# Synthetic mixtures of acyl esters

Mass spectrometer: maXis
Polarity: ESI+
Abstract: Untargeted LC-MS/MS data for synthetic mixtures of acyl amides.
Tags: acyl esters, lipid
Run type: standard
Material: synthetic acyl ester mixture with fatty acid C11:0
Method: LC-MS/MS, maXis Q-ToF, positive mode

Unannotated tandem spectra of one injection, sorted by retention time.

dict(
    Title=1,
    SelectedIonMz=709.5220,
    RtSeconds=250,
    productMz=np.array([707.4958,565.4163,437.2823,382.2661,381.2616,380.3056,379.2998,379.1788,378.2997,373.2291,364.2893,363.2859,355.2175,231.1336]),
    rel_int=np.array([48,49,56,247,1000,109,188,60,493,55,69,50,86,89])
)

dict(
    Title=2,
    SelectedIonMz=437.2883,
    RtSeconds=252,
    productMz=np.array([437.2884,435.3214,435.2808,435.2028,325.2269,324.2238,323.2209,252.1317,251.1264,250.1378,227.2058,193.0863,155.0614]),
    rel_int=np.array([1000,57,33,41,39,71,354,52,208,61,35,62,37])
)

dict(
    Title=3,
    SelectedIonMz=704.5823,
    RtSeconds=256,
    productMz=np.array([378.2983,373.2328,365.2860,364.2832,363.2879,231.1325]),
    rel_int=np.array([102,68,217,1000,255,86])
)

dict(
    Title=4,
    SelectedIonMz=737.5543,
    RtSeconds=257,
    productMz=np.array([437.2882,410.2956,409.2930,396.2795,395.2761,364.2841]),
    rel_int=np.array([34,243,1000,44,170,69])
)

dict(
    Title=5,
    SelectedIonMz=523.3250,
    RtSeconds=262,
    productMz=np.array([523.3252,521.3110,521.2402,465.3089,464.3061,463.3038,403.2813,381.2989,366.2703,365.2637,322.1460,321.1366,279.1508,159.0632]),
    rel_int=np.array([1000,66,39,59,252,976,189,108,60,203,40,48,39,73])
)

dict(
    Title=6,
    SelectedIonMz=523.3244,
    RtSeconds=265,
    productMz=np.array([523.3242,465.3101,464.3060,463.3049,403.2791,381.3039,366.2691,365.2668,321.1417,305.2463,265.2576,261.1361,181.0435,159.0633]),
    rel_int=np.array([1000,44,271,825,125,175,38,176,29,31,33,51,40,54])
)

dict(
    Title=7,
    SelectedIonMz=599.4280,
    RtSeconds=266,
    productMz=np.array([599.4291,431.2784,415.2721,414.2707,413.2670,412.2846,357.2698]),
    rel_int=np.array([1000,90,32,223,921,33,32])
)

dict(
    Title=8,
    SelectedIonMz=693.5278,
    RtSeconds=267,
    productMz=np.array([366.2703,365.2664,364.2907,363.2870,352.2545,351.2508]),
    rel_int=np.array([229,1000,117,454,198,988])
)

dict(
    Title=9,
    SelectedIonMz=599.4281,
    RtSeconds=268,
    productMz=np.array([599.4277,597.4083,431.2800,415.2741,414.2709,413.2659,412.2828,357.2716,356.2683]),
    rel_int=np.array([1000,27,68,34,235,830,42,47,37])
)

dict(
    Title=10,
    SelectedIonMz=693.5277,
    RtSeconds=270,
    productMz=np.array([367.2726,366.2702,365.2669,364.2913,363.2875,352.2549,351.2512]),
    rel_int=np.array([33,221,1000,64,226,203,972])
)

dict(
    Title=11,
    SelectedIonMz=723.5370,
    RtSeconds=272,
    productMz=np.array([437.2914,410.2948,409.2928,396.2787,395.2776,381.3001,381.2410,381.1901,381.1472,379.3002,379.1754,378.2983,261.1372,231.1338]),
    rel_int=np.array([45,88,229,49,153,75,63,51,44,275,52,1000,61,58])
)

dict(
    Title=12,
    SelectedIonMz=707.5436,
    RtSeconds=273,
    productMz=np.array([366.2705,365.2670,364.2909,363.2878]),
    rel_int=np.array([209,1000,179,645])
)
